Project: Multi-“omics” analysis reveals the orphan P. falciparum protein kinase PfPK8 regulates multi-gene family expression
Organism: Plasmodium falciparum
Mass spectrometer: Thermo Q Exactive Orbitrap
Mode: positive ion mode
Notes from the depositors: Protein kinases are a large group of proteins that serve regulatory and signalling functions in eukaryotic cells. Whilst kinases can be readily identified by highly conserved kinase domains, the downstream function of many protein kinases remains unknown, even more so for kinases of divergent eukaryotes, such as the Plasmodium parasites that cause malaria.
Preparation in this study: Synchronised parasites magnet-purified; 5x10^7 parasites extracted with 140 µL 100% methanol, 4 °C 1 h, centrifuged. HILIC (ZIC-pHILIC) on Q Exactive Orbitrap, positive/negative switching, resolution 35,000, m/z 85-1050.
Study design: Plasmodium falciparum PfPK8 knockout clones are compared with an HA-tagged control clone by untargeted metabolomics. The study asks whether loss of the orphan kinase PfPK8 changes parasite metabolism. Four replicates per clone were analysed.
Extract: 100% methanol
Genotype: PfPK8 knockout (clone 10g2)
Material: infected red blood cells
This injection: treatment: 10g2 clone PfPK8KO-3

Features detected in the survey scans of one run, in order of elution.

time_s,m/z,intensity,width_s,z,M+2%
21,340.216,3.0e5,11,-,-
21,340.224,2.8e5,18,-,-
54,340.303,3.3e5,15,-,-
60,340.294,1.9e5,9,-,-
60,872.770,1.2e5,169,-,-
61,340.215,3.8e5,13,2,-
63,100.112,1.3e5,23,-,-
65,340.315,1.7e5,9,2,-
68,132.965,1.5e5,11,-,-
80,453.411,1.5e5,20,-,-
86,100.112,1.2e5,19,-,-
90,340.224,2.5e5,30,-,-
94,340.205,2.7e5,11,-,-
94,343.306,1.6e5,83,-,-
95,453.396,1.4e5,9,-,-
102,453.276,1.6e5,22,-,-
106,340.315,1.9e5,8,-,-
107,331.254,5.5e5,211,-,-
121,340.224,2.1e5,6,-,-
128,340.303,3.9e5,11,2,-
131,347.249,1.3e5,23,-,-
138,340.204,1.4e5,25,2,-
140,340.716,1.3e5,32,-,-
141,100.112,1.4e5,35,-,-
156,299.711,1.7e5,56,-,-
162,340.303,3.3e5,6,-,-
165,340.717,1.3e5,17,-,-
174,100.112,1.2e5,13,-,-
176,340.203,1.8e5,19,-,-
177,340.315,1.7e5,18,2,-
179,453.276,1.5e5,39,-,-
180,101.071,3.5e5,156,-,-
180,340.224,2.1e5,13,-,-
181,193.095,1.4e5,135,-,-
196,270.728,1.5e5,31,-,-
197,133.086,1.4e5,52,-,-
198,130.050,2.2e5,153,-,-
199,340.303,2.9e5,18,1,-
199,453.410,1.5e5,11,-,-
210,1001.759,1.7e5,7,-,-
211,976.753,1.6e5,6,-,-
211,1059.838,1.2e5,6,-,-
212,815.697,2.9e5,26,1,-
212,88.287,2.3e5,4,-,-
212,1024.755,1.6e5,9,-,-
212,1057.824,1.4e5,9,-,-
214,823.548,2.1e5,7,-,-
214,90.730,1.5e5,5,-,-
215,806.587,2.0e5,7,-,-
216,797.532,8.7e5,14,1,-
216,629.547,2.6e5,17,-,-
216,85.396,1.9e5,6,-,-
216,88.060,1.7e5,11,-,-
217,85.284,9.6e5,6,-,-
217,587.502,3.1e5,9,-,-
218,597.486,9.2e5,13,1,-
218,802.561,8.2e5,11,1,-
218,769.500,6.8e5,12,1,-
218,90.506,6.5e5,12,-,-
218,828.575,4.8e5,7,1,-
218,623.502,4.5e5,8,-,-
218,87.392,4.4e5,6,-,-
218,735.513,3.7e5,12,-,-
218,721.500,3.4e5,7,-,-
218,825.561,3.2e5,9,-,-
218,90.730,3.1e5,5,-,-
218,624.507,3.0e5,9,-,-
218,652.539,1.5e5,9,-,-
218,90.393,1.4e5,6,-,-
218,86.172,1.3e5,12,-,-
219,771.516,1.5e6,14,1,-
219,745.501,1.2e6,12,-,-
219,87.616,1.2e6,17,-,-
219,579.525,9.8e5,19,-,-
219,627.532,9.1e5,12,1,-
219,549.487,8.8e5,16,1,-
219,88.175,8.5e5,12,-,-
219,87.951,7.2e5,12,-,-
219,589.518,6.9e5,11,1,-
219,563.502,5.6e5,16,1,-
219,87.727,5.5e5,12,-,-
219,799.545,5.4e5,13,-,-
219,85.060,5.1e5,9,-,-
219,653.549,4.5e5,13,-,-
219,90.618,3.1e5,8,-,-
220,681.519,9.5e5,20,-,-
220,800.545,7.5e5,16,1,-
220,607.556,3.2e5,10,-,-
220,795.517,2.8e5,16,-,-
220,767.487,1.6e5,13,-,-
220,651.535,4.2e5,12,-,-
220,1053.790,3.1e5,9,-,-
220,824.545,2.6e5,7,-,-
220,90.393,2.4e5,6,-,-
220,1033.824,2.0e5,4,-,-
220,90.058,1.4e5,6,-,-
221,591.533,7.7e5,12,1,-
221,736.513,4.3e5,15,1,-
221,88.287,3.8e5,16,-,-
221,580.529,2.7e5,8,-,-
221,1001.759,2.4e5,5,-,-
221,191.638,1.4e5,9,-,-
222,746.504,5.3e5,11,-,-
222,87.391,4.8e5,5,-,-
223,834.526,7.0e5,12,1,-
223,809.514,4.9e5,13,-,-
223,1027.775,4.1e5,13,-,-
223,906.601,3.3e5,11,-,-
223,931.608,3.2e5,13,-,-
223,92.690,2.9e5,6,-,-
223,796.521,2.7e5,12,-,-
223,87.503,1.8e5,13,-,-
224,852.557,7.3e5,10,-,-
224,970.205,4.9e5,17,-,-
224,826.557,4.6e5,12,-,-
224,1052.785,3.9e5,13,-,-
224,92.801,2.0e5,6,-,-
224,93.173,1.9e5,12,-,-
224,1210.812,1.8e5,6,-,-
224,90.058,1.7e5,6,-,-
225,1004.785,1.1e6,12,1,-
225,1054.801,5.7e5,11,1,-
225,1056.815,5.1e5,13,-,-
225,779.236,3.3e5,6,-,-
225,100.915,1.9e5,6,-,-
226,1030.802,1.4e6,13,1,42
226,820.165,1.1e6,13,-,-
226,808.510,8.4e5,12,-,-
226,930.605,5.9e5,15,-,-
226,1000.756,5.8e5,9,-,-
226,90.282,5.7e5,12,-,-
226,903.577,4.1e5,11,-,-
226,690.507,3.7e5,5,-,-
226,90.394,2.4e5,5,-,-
227,850.266,1.2e6,12,-,-
227,894.186,1.0e6,10,-,-
227,1026.771,7.6e5,8,-,-
227,1058.830,4.8e5,7,-,-
227,643.211,4.3e5,11,-,-
227,631.511,4.1e5,7,-,-
227,704.220,3.9e5,8,-,-
227,648.557,3.9e5,14,-,-
227,791.248,3.9e5,5,-,-
227,1072.311,3.9e5,9,-,-
228,904.590,1.1e6,17,1,-
228,1028.787,1.1e6,12,1,-
228,1002.771,8.7e5,10,1,-
228,922.287,7.2e5,11,-,-
228,92.691,5.5e5,6,-,-
228,1061.270,5.3e5,10,-,-
228,595.136,4.1e5,7,-,-
228,863.563,3.6e5,8,-,-
228,600.551,2.3e5,8,-,-
228,617.515,1.8e5,5,-,-
229,628.213,1.4e6,12,1,-
229,854.575,1.4e6,18,1,-
229,851.259,1.0e6,11,1,-
229,902.575,9.0e5,14,-,-
229,896.184,7.5e5,8,1,-
229,968.205,7.5e5,9,1,-
229,1194.814,7.3e5,9,1,-
229,620.526,6.2e5,5,-,-
229,876.557,5.8e5,12,-,-
229,778.235,5.7e5,7,-,-
229,558.508,5.5e5,9,-,-
229,580.493,4.2e5,11,-,-
229,92.802,4.0e5,7,-,-
229,782.498,4.0e5,10,1,-
229,997.307,2.7e5,7,-,-
229,100.915,2.1e5,4,-,-
230,849.275,1.3e6,13,-,-
230,606.508,1.2e6,9,1,-
230,785.516,1.2e6,16,-,-
230,777.243,1.2e6,8,-,-
230,663.453,1.2e6,10,1,-
230,821.167,1.2e6,9,-,-
230,746.146,1.1e6,11,1,76
230,554.197,1.1e6,6,-,-
230,622.541,1.1e6,11,-,-
230,606.552,1.1e6,22,-,-
230,281.052,1.1e6,12,-,-
230,642.211,1.0e6,6,-,-
230,582.509,1.0e6,9,-,-
230,568.191,9.6e5,9,1,26
230,672.129,9.5e5,9,1,52
230,895.187,8.3e5,8,-,-
230,716.229,7.9e5,7,1,27
230,998.294,7.4e5,12,1,-
230,1207.075,7.3e5,8,-,-
230,700.185,6.7e5,6,-,-
230,865.579,5.6e5,7,1,-
230,790.248,5.4e5,13,-,-
230,877.557,5.2e5,4,-,-
230,314.277,5.2e5,6,-,-
230,853.561,4.6e5,6,-,-
230,92.913,2.1e5,9,-,-
230,101.137,1.6e5,6,-,-
231,656.525,1.3e6,11,1,-
231,680.472,1.3e6,8,1,-
231,371.101,1.3e6,16,-,-
231,1133.293,1.0e6,16,1,-
231,630.508,1.0e6,9,-,-
231,552.159,9.7e5,8,-,-
231,924.280,9.6e5,10,1,74
231,596.526,9.2e5,11,-,-
231,923.289,8.8e5,14,-,-
231,623.546,8.4e5,5,-,-
231,1233.087,7.7e5,6,1,-
231,337.274,7.6e5,11,-,-
231,87.399,6.3e5,3,-,-
231,553.160,6.1e5,10,-,-
231,356.071,5.6e5,6,-,-
231,348.290,2.6e5,6,-,-
231,335.258,2.4e5,6,-,-
231,596.171,2.2e5,6,-,-
232,648.628,9.7e5,11,-,-
232,682.539,9.4e5,10,-,-
232,1060.271,9.3e5,13,-,-
232,599.544,9.0e5,9,-,-
232,1207.312,8.0e5,13,1,-
232,654.562,6.6e5,8,-,-
232,372.101,5.7e5,10,-,-
232,522.117,5.7e5,12,-,-
232,237.080,4.2e5,9,-,-
232,223.053,3.9e5,6,-,-
232,775.252,9.5e5,4,-,-
232,898.782,6.5e5,7,-,-
232,299.062,6.0e5,14,-,-
232,894.752,5.7e5,8,-,-
232,670.187,5.7e5,12,-,-
232,619.530,5.5e5,7,-,-
232,598.110,4.9e5,7,-,-
233,1204.324,1.2e6,15,1,84
233,1128.313,9.6e5,12,-,-
233,538.520,9.3e5,12,-,-
233,340.292,9.0e5,12,-,-
233,896.769,8.4e5,5,-,-
233,1235.106,8.3e5,7,-,-
233,445.120,7.0e5,7,-,-
233,900.797,3.7e5,8,-,-
233,684.142,3.5e5,10,-,-
233,402.322,3.1e5,6,-,-
233,429.373,3.0e5,11,-,-
233,684.264,2.8e5,10,-,-
234,872.767,1.3e6,8,-,-
234,513.318,1.0e6,11,-,-
234,1208.078,8.2e5,6,-,-
234,752.551,8.0e5,5,-,-
234,830.570,7.2e5,5,-,-
234,322.078,3.7e5,14,-,-
235,355.070,1.3e6,16,-,-
235,87.511,1.2e6,5,-,-
235,1129.315,1.1e6,11,-,-
235,494.172,9.4e5,5,-,-
235,87.063,7.6e5,7,-,-
235,502.316,7.2e5,7,-,-
235,874.783,4.1e5,8,-,-
235,86.066,3.7e5,8,-,-
236,447.099,1.4e6,11,-,-
236,478.178,1.4e6,13,1,-
236,521.118,1.3e6,9,-,-
236,299.258,3.9e5,16,-,-
236,89.618,3.8e5,16,-,-
236,447.383,2.8e5,6,-,-
237,485.288,1.3e6,10,-,-
237,87.287,1.0e6,7,-,-
237,466.124,9.2e5,9,-,-
237,89.954,8.4e5,6,-,-
237,374.291,3.6e5,8,-,-
237,511.303,3.4e5,5,-,-
238,797.587,1.2e6,17,-,-
238,86.727,7.2e5,7,-,-
238,996.307,5.2e5,15,-,-
238,360.274,3.9e5,9,-,-
239,429.089,8.6e5,12,-,-
239,92.733,3.1e5,10,-,-
240,822.601,1.3e6,20,-,-
240,341.305,1.2e6,6,-,-
240,778.536,9.8e5,16,-,-
240,786.753,8.2e5,5,-,-
241,297.082,1.3e6,7,-,-
241,804.552,1.1e6,4,-,-
241,273.206,5.8e5,5,-,-
241,144.982,4.8e5,5,-,-
241,839.632,4.6e5,5,-,-
241,346.258,4.6e5,5,-,-
242,87.063,1.1e6,15,-,-
242,184.067,3.4e5,12,-,-
243,90.066,1.1e6,15,-,-
243,86.728,9.3e5,6,-,-
243,89.954,8.8e5,11,-,-
243,332.242,8.8e5,12,-,-
243,1205.322,1.1e6,7,-,-
243,189.891,3.9e5,19,-,-
244,259.190,5.3e5,9,-,-
244,444.331,3.8e5,8,-,-
245,823.601,1.0e6,14,-,-
246,304.211,1.2e6,8,-,-
246,86.728,5.0e5,11,-,-
246,693.524,5.0e5,5,-,-
247,690.504,1.4e6,17,-,-
247,814.625,1.3e6,18,-,-
248,87.287,1.3e6,15,-,-
248,86.066,1.3e6,32,-,-
248,86.177,5.2e5,45,-,-
249,798.599,1.2e6,6,-,-
249,184.073,7.9e5,12,-,-
249,360.318,3.6e5,15,-,-
249,85.842,3.4e5,10,-,-
250,692.522,1.4e6,9,-,-
251,752.562,1.0e6,17,-,-
251,231.158,5.1e5,6,-,-
251,190.269,4.5e5,102,-,-
251,839.634,4.1e5,4,-,-
252,658.216,8.9e5,8,-,-
252,617.169,3.5e5,5,-,-
253,687.186,1.2e6,11,-,-
253,702.942,1.2e6,12,-,-
253,646.630,1.2e6,7,-,-
253,678.507,1.1e6,21,-,-
253,802.628,1.0e6,15,-,-
253,290.195,7.5e5,12,-,-
253,298.274,3.3e5,5,-,-
255,725.331,1.4e6,6,-,-
255,724.956,1.2e6,10,-,-
256,622.172,1.1e6,7,-,-
256,86.952,1.1e6,14,-,-
256,835.229,8.7e5,27,-,-
257,708.446,1.2e6,7,-,-
257,774.862,1.1e6,11,-,-
257,656.749,9.1e5,7,-,-
258,614.488,1.3e6,7,-,-
258,623.596,1.1e6,5,-,-
258,217.143,9.0e5,5,-,-
259,651.189,1.5e6,10,-,-
259,658.316,1.4e6,6,-,-
259,700.106,1.3e6,11,-,-
259,641.630,1.3e6,5,-,-
259,729.458,1.2e6,12,-,-
259,610.087,1.1e6,8,-,-
259,701.558,1.0e6,30,-,-
259,276.180,8.6e5,9,-,-
259,730.710,8.5e5,10,-,-
259,650.111,8.5e5,13,-,-
259,653.410,7.3e5,7,-,-
259,686.562,7.1e5,5,-,-
260,693.534,1.1e6,5,-,-
260,730.835,9.5e5,9,-,-
260,653.664,9.1e5,9,-,-
261,640.497,1.3e6,17,-,-
261,626.731,1.2e6,11,-,-
261,836.223,1.1e6,5,-,-
261,708.696,4.0e5,7,-,-
262,642.533,1.1e6,5,-,-
262,704.998,1.0e6,9,-,-
262,636.959,9.9e5,11,-,-
262,680.328,9.8e5,5,-,-
263,614.391,1.4e6,6,-,-
263,671.314,1.3e6,12,-,-
263,680.986,1.2e6,16,-,-
263,763.479,1.2e6,11,-,-
263,89.842,8.2e5,11,-,-
263,1132.302,6.4e5,20,-,-
263,667.722,1.5e6,8,-,-
263,737.576,1.5e6,30,-,-
263,689.235,1.3e6,5,-,-
263,713.825,1.0e6,7,-,-
263,739.687,9.5e5,6,-,-
263,785.366,9.3e5,6,-,-
263,684.524,8.3e5,7,-,-
263,642.407,7.3e5,8,-,-
263,471.373,3.8e5,6,-,-
264,715.341,1.5e6,5,-,-
264,684.831,1.4e6,8,-,-
264,689.133,9.8e5,6,-,-
264,736.338,8.4e5,10,-,-
265,648.501,1.4e6,6,-,-
265,618.993,1.3e6,7,-,-
265,641.852,1.2e6,12,-,-
265,729.681,1.1e6,7,-,-
265,652.138,1.1e6,7,-,-
265,659.020,8.3e5,7,-,-
265,641.586,7.3e5,11,-,-
266,636.849,1.5e6,8,-,-
266,724.677,1.2e6,7,-,-
266,641.962,8.8e5,13,-,-
266,730.462,8.7e5,6,-,-
266,744.353,8.0e5,7,-,-
266,768.979,7.5e5,6,-,-
267,724.899,1.4e6,18,-,-
267,87.511,1.3e6,7,-,-
267,617.391,1.0e6,7,-,-
267,752.725,9.9e5,9,-,-
267,667.823,7.6e5,6,-,-
268,628.303,1.4e6,9,-,-
268,641.509,1.3e6,7,-,-
268,628.490,1.0e6,7,-,-
268,754.027,1.0e6,7,-,-
268,851.533,7.9e5,8,-,-
268,203.127,7.2e5,10,-,-
